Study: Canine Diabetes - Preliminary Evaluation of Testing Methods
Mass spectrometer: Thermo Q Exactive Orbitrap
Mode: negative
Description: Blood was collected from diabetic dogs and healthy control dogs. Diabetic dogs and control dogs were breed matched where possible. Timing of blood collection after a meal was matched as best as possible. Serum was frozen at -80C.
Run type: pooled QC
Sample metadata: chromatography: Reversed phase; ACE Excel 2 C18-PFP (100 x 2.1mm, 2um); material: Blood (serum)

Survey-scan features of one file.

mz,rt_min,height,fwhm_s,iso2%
118.016,0.05,7.7e6,1,-
117.021,0.05,2.2e6,1,-
136.027,0.05,1.7e6,1,-
116.026,0.05,1.3e6,1,-
160.038,0.05,9.6e5,1,-
131.036,0.05,9.3e5,2,-
108.032,0.05,7.3e5,1,-
107.036,0.05,6.6e5,1,-
135.043,0.05,6.5e5,1,-
120.032,0.05,6.3e5,1,-
111.031,0.05,4.9e5,1,-
121.016,0.05,3.4e5,1,-
143.036,0.05,3.0e5,1,-
126.031,0.05,2.6e5,1,-
82.954,0.05,1.6e7,1,-
84.951,0.05,5.8e6,1,-
163.989,0.05,1.7e6,1,-
165.986,0.05,1.2e6,1,-
199.035,0.05,1.2e6,1,-
93.020,0.05,2.6e5,1,-
112.986,0.06,1.5e7,1,-
161.850,0.06,6.8e5,1,-
125.873,0.06,5.9e5,1,-
174.887,0.06,4.5e5,1,-
115.921,0.06,3.4e5,1,-
123.902,0.06,3.3e5,1,-
127.870,0.06,3.2e5,1,-
268.880,0.06,2.7e5,1,-
149.994,0.06,2.3e5,1,-
116.929,0.06,9.4e6,1,-
106.041,0.06,2.8e6,1,-
117.929,0.06,1.1e6,1,-
854.591,0.06,5.3e5,1,-
580.069,0.06,5.1e5,1,-
215.868,0.06,4.7e5,1,-
114.934,0.06,4.4e5,1,-
144.923,0.06,4.2e5,1,-
830.591,0.06,3.8e5,1,-
802.560,0.06,3.7e5,1,30
145.052,0.06,3.5e5,1,-
100.933,0.06,3.3e5,1,-
120.057,0.06,3.1e5,1,-
118.927,0.06,2.6e5,1,-
217.865,0.06,2.6e5,1,-
110.036,0.06,2.5e5,1,-
132.057,0.06,2.5e5,1,-
129.936,0.06,2.5e5,1,-
133.052,0.06,2.4e5,1,-
180.900,0.06,2.2e6,1,-
170.871,0.06,1.5e6,1,63
109.041,0.06,7.7e5,1,-
126.881,0.06,7.3e5,1,-
136.910,0.06,6.9e5,1,-
182.896,0.06,6.5e5,1,-
121.052,0.06,5.4e5,1,-
128.878,0.06,4.3e5,1,-
102.957,0.06,3.9e5,5,-
148.052,0.06,3.5e5,1,-
124.052,0.06,3.5e5,1,-
163.063,0.06,3.5e5,1,-
136.052,0.06,3.1e5,1,-
255.822,0.06,2.9e5,1,-
134.036,0.06,2.9e5,1,-
257.819,0.06,2.7e5,1,-
138.907,0.06,2.4e5,1,-
159.068,0.06,2.3e5,1,-
190.928,0.07,5.8e6,1,7
146.939,0.07,3.9e6,1,-
187.929,0.07,1.7e6,1,15
143.939,0.07,1.1e6,1,-
132.868,0.07,6.8e5,1,-
164.927,0.07,6.0e5,5,-
134.865,0.07,5.8e5,1,-
308.864,0.07,4.8e5,1,-
102.949,0.07,4.5e5,1,-
240.911,0.07,4.4e5,1,-
180.973,0.07,4.4e5,1,-
178.978,0.07,3.8e5,1,-
152.979,0.07,3.6e5,1,-
177.900,0.07,3.1e5,1,-
144.943,0.07,2.9e5,1,-
320.886,0.07,2.9e5,1,-
336.859,0.07,2.6e5,1,-
231.932,0.07,4.3e5,1,-
130.015,0.08,2.7e5,7,-
84.009,0.08,2.4e5,5,-
88.004,0.08,1.3e6,3,-
188.913,0.08,5.6e5,24,-
232.903,0.08,5.0e5,5,-
178.884,0.08,3.7e5,3,-
322.898,0.08,2.6e5,12,-
118.014,0.12,3.2e5,25,-
92.025,0.14,5.5e5,10,-
72.992,0.15,4.7e5,30,-
100.004,0.18,1.1e6,29,-
118.999,0.40,4.7e5,33,-
90.992,0.42,3.9e5,33,-
88.988,0.44,4.4e7,34,-
116.983,0.47,3.4e6,33,-
89.991,0.47,9.7e5,34,-
110.970,0.47,8.3e5,30,-
96.969,0.47,4.0e5,34,-
200.965,0.49,1.8e6,30,-
195.811,0.55,7.6e5,2,-
160.842,0.55,9.2e5,3,93
256.955,0.55,4.2e5,3,4
207.837,0.55,2.7e5,2,-
178.978,0.56,7.5e6,2,1
202.941,0.56,5.4e6,2,2
206.972,0.56,2.4e6,2,2
176.962,0.56,2.1e6,2,-
150.983,0.56,1.4e6,2,1
197.808,0.56,9.4e5,2,46
204.957,0.56,5.3e5,2,-
148.967,0.56,4.4e5,2,-
168.949,0.56,3.2e5,2,-
205.840,0.56,2.9e5,2,-
230.936,0.56,2.8e5,2,-
164.836,0.56,2.7e5,3,-
314.919,0.56,2.4e5,2,-
228.960,0.56,5.1e5,3,-
170.833,0.58,9.6e5,4,75
168.836,0.58,6.4e5,4,-
164.927,0.59,5.1e5,3,31
216.930,0.59,2.4e5,3,-
174.956,0.59,6.0e6,3,1
272.899,0.59,1.5e6,3,2
218.946,0.59,1.3e6,3,-
158.978,0.59,1.0e6,3,14
262.935,0.59,8.8e5,3,3
180.973,0.59,8.4e5,4,-
146.961,0.59,8.2e5,3,-
152.978,0.59,7.3e5,4,14
172.940,0.59,6.5e5,3,-
304.914,0.59,5.2e5,2,-
404.868,0.59,4.1e5,3,6
242.943,0.59,3.0e5,4,-
178.958,0.59,2.9e5,3,-
150.963,0.59,2.7e5,3,-
402.856,0.59,2.5e5,2,-
290.948,0.59,2.4e5,3,16
306.925,0.59,1.6e6,3,-
316.888,0.59,4.1e5,3,5
156.963,0.59,4.0e5,3,17
271.899,0.59,2.6e5,3,-
132.868,0.60,1.4e6,3,-
134.865,0.60,1.3e6,3,-
136.863,0.60,4.3e5,3,-
220.939,0.62,9.3e5,33,-
161.093,0.62,7.0e5,1,-
160.842,0.62,5.7e5,1,-
162.839,0.62,5.1e5,1,-
156.975,0.62,7.0e5,34,-
226.970,0.62,4.3e5,1,-
296.969,0.63,5.0e5,2,-
212.987,0.63,3.7e5,2,-
141.002,0.63,2.1e6,5,-
162.984,0.63,4.9e5,4,-
302.977,0.63,3.3e5,5,-
208.989,0.63,3.3e5,4,-
86.983,0.63,3.3e5,2,-
398.981,0.63,3.2e5,4,-
237.005,0.63,2.8e5,2,-
258.987,0.63,2.8e5,4,-
230.971,0.63,2.6e5,4,-
214.997,0.64,1.0e6,4,-
282.985,0.64,4.0e5,3,-
146.009,0.64,3.2e5,5,-
266.010,0.64,4.1e5,4,-
267.011,0.64,1.7e6,4,-
319.024,0.64,3.3e5,4,-
164.999,0.65,3.0e6,3,2
232.987,0.65,9.2e5,3,-
388.028,0.65,3.3e5,2,-
405.003,0.65,3.1e5,2,-
300.974,0.65,2.3e5,2,-
284.000,0.65,2.3e5,2,-
217.013,0.65,5.7e6,3,2
269.027,0.65,4.9e6,3,2
373.054,0.65,2.1e6,2,3
285.000,0.65,1.3e6,3,-
337.014,0.65,1.3e6,2,-
320.039,0.65,1.2e6,2,-
441.042,0.65,1.0e6,2,5
389.029,0.65,1.0e6,2,3
216.012,0.65,9.0e5,3,-
424.067,0.65,8.0e5,2,-
545.069,0.65,5.5e5,2,7
509.029,0.65,4.2e5,2,-
457.016,0.65,4.2e5,2,-
528.094,0.65,3.8e5,2,-
597.082,0.65,3.4e5,2,-
336.013,0.65,3.3e5,2,-
561.042,0.65,3.3e5,2,-
352.988,0.65,2.5e5,3,-
97.012,0.66,1.5e7,4,1
201.039,0.66,1.3e7,3,2
149.025,0.66,1.1e7,3,1
253.053,0.66,8.4e6,2,2
305.066,0.66,4.6e6,2,-
321.040,0.66,3.5e6,3,3
200.038,0.66,3.1e6,3,-
304.066,0.66,1.9e6,2,-
148.025,0.66,1.8e6,3,-
425.068,0.66,1.7e6,2,4
409.094,0.66,1.3e6,2,4
268.026,0.66,1.2e6,3,-
477.081,0.66,1.2e6,2,4
493.055,0.66,8.7e5,2,5
372.053,0.66,8.5e5,2,-
408.093,0.66,7.4e5,2,-
476.081,0.66,6.4e5,2,-
529.095,0.66,6.0e5,2,-
440.041,0.66,4.5e5,2,-
492.054,0.66,4.0e5,2,-
544.068,0.66,3.3e5,2,-
199.037,0.66,2.7e5,2,-
580.107,0.66,2.4e5,2,-
163.998,0.66,2.4e5,3,-
649.096,0.66,2.3e5,2,-
252.052,0.66,2.6e6,2,-
357.080,0.66,2.1e6,2,3
96.011,0.66,1.2e6,4,-
356.079,0.66,9.6e5,2,-
461.108,0.66,7.8e5,2,6
460.107,0.66,4.8e5,2,-
581.109,0.66,3.4e5,2,-
513.121,0.66,3.2e5,2,-
303.065,0.66,2.5e5,2,-
306.070,0.67,3.6e5,2,-
251.037,0.67,3.5e6,3,-
250.036,0.67,1.1e6,3,-
303.051,0.67,4.0e5,3,-
199.024,0.67,1.6e6,4,-
383.007,0.67,3.2e5,4,-
287.003,0.68,4.9e5,4,-
243.013,0.68,4.6e5,4,-
198.023,0.68,3.9e5,4,-
376.998,0.68,2.8e5,4,-
295.026,0.68,2.4e5,4,-
147.010,0.68,1.9e6,4,-
193.015,0.68,3.7e5,4,-
206.076,0.68,3.1e5,2,-
191.000,0.68,8.0e5,5,7
172.026,0.68,3.9e5,2,-
220.091,0.68,3.4e5,2,-
231.099,0.69,7.4e6,2,2
184.991,0.69,6.7e6,3,2
280.995,0.69,1.2e6,2,3
156.049,0.69,9.0e5,2,-
230.093,0.69,6.4e5,2,-
183.991,0.69,5.1e5,2,-
227.068,0.69,4.9e5,2,-
225.117,0.69,3.6e5,2,-
245.025,0.69,2.9e5,2,-
208.063,0.69,2.4e5,1,-
221.070,0.69,2.9e6,3,31
154.062,0.69,1.2e6,2,-
94.996,0.69,1.1e6,2,-
120.012,0.69,7.1e5,2,-
239.017,0.69,6.6e5,2,-
168.078,0.69,6.0e5,2,-
97.004,0.69,4.7e5,2,-
212.987,0.69,3.9e5,2,-
220.064,0.69,2.6e5,3,-
220.939,0.69,2.1e6,3,-
173.104,0.69,1.2e6,2,-
221.060,0.69,9.5e5,2,6
104.035,0.69,9.1e5,2,-
172.958,0.69,5.9e5,2,-
176.021,0.69,5.8e5,2,-
72.992,0.69,4.8e5,3,-
218.963,0.69,3.0e5,2,-
220.011,0.70,5.3e5,2,-
298.917,0.70,4.9e5,2,8
228.034,0.70,3.2e5,2,-
124.007,0.70,8.6e6,2,4
174.956,0.70,8.4e5,2,8
225.099,0.71,2.2e6,3,-
235.985,0.71,2.7e5,1,-
208.934,0.71,2.5e5,2,-
132.030,0.71,6.0e6,2,1
111.009,0.71,5.4e5,1,-
315.094,0.71,3.2e5,2,-
214.003,0.71,2.8e5,2,-
191.020,0.71,2.3e7,1,1
232.988,0.71,3.3e6,2,2
197.040,0.71,1.7e6,1,-
310.966,0.71,1.3e6,1,-
202.941,0.71,6.1e5,2,-
260.983,0.71,5.8e5,2,6
339.992,0.71,4.4e5,1,-
130.973,0.71,3.0e5,1,-
178.884,0.71,2.7e5,1,-
304.973,0.72,3.0e6,2,3
326.955,0.72,5.3e5,2,-
348.015,0.72,4.0e5,1,-
346.942,0.72,2.5e5,1,-
209.081,0.72,2.5e5,1,-
250.954,0.72,5.4e6,2,31
256.974,0.72,4.2e5,2,-
294.993,0.72,2.8e5,1,-
232.975,0.73,8.1e5,2,-
118.051,0.73,5.7e5,3,-
286.931,0.73,3.4e5,2,70
217.016,0.73,5.9e5,1,-
166.028,0.73,3.0e5,2,40
164.836,0.73,1.2e6,4,13
158.847,0.73,2.6e5,4,-
80.974,0.74,8.4e6,3,-
82.971,0.74,3.7e6,3,-
193.815,0.74,8.2e5,4,-
156.895,0.74,7.1e5,4,-
197.808,0.74,1.7e7,4,49
195.811,0.74,1.4e7,4,-
160.842,0.74,3.9e6,4,97
201.802,0.74,1.9e6,3,-
140.994,0.74,3.5e5,2,-
239.115,0.75,2.2e6,2,1
247.005,0.75,5.9e5,2,-
246.009,0.75,5.9e5,2,-
245.012,0.75,2.4e5,2,-
202.998,0.75,3.9e6,2,-
202.002,0.75,2.9e6,2,-
177.002,0.75,1.7e6,3,-
154.898,0.75,1.1e6,4,-
201.005,0.75,7.7e5,2,-
114.984,0.75,5.8e5,3,-
146.046,0.75,3.7e6,2,1
92.928,0.75,9.6e5,4,-
176.005,0.75,8.3e5,3,-
204.005,0.75,2.6e5,2,-
94.925,0.76,6.4e5,4,-
146.947,0.76,5.9e5,5,-
132.995,0.77,1.6e6,4,1
204.979,0.77,1.5e6,4,3
131.999,0.77,4.0e5,4,-
203.983,0.77,3.7e5,4,-
174.088,0.77,2.9e6,2,-
210.065,0.77,6.7e5,2,35
131.083,0.77,4.7e5,2,-
164.927,0.78,4.2e5,7,32
178.884,0.78,2.8e5,3,-
102.957,0.79,2.5e5,3,-
83.025,0.85,3.4e5,67,-
232.902,0.85,2.6e5,64,-
146.939,0.87,2.4e5,64,-
133.081,0.89,9.3e5,2,-
160.061,0.90,2.2e6,2,1
91.059,0.90,3.9e5,2,-
178.983,0.90,3.6e5,69,2
188.913,0.95,2.5e5,64,-
146.961,0.97,2.4e5,64,-
190.928,1.00,3.3e5,64,-
267.048,1.03,1.8e6,3,8
220.939,1.03,1.1e6,63,-
357.043,1.03,2.9e5,3,9
134.028,1.03,2.7e5,3,6
133.014,1.06,4.5e5,3,-
89.024,1.21,2.6e6,2,-
157.012,1.22,2.9e5,2,-
174.956,1.24,1.5e6,64,-
112.985,1.24,8.8e6,4,1
218.946,1.26,4.1e5,64,-
100.004,1.29,1.0e6,66,-
72.992,1.29,4.5e5,67,-
88.004,1.29,2.9e5,42,-
96.969,1.29,4.3e5,70,-
148.044,1.39,4.6e5,3,5
88.965,1.57,2.3e5,25,-
110.970,1.63,9.9e5,66,-
306.925,1.63,7.4e5,66,-
262.935,1.66,3.4e5,64,-
89.010,1.70,2.7e5,62,-
200.965,1.74,2.1e6,66,-
156.975,1.74,6.9e5,64,-
228.960,1.74,2.3e5,66,-
116.983,1.76,4.6e6,67,-
89.991,1.76,1.2e6,67,-
128.035,1.79,3.0e5,3,-
96.960,1.84,2.3e5,9,-
408.957,1.85,2.9e5,2,-
302.997,1.85,1.8e6,2,3
274.972,1.85,4.1e5,2,-
318.962,1.85,2.6e5,2,-
259.007,1.86,5.4e5,2,-
213.001,1.86,4.4e5,2,-
217.015,1.86,3.9e5,3,-
80.974,1.88,2.8e5,10,-
427.010,1.88,3.3e5,7,-
288.987,1.88,2.8e5,5,-
635.005,1.88,2.4e5,3,-
90.018,1.89,3.0e5,2,-
198.044,1.89,2.7e5,4,-
613.020,1.89,1.6e6,5,-
179.029,1.89,4.5e5,4,-
191.293,1.89,3.5e5,2,-
154.998,1.89,3.1e5,4,-
111.009,1.90,1.6e7,4,-
87.008,1.90,4.1e6,5,-
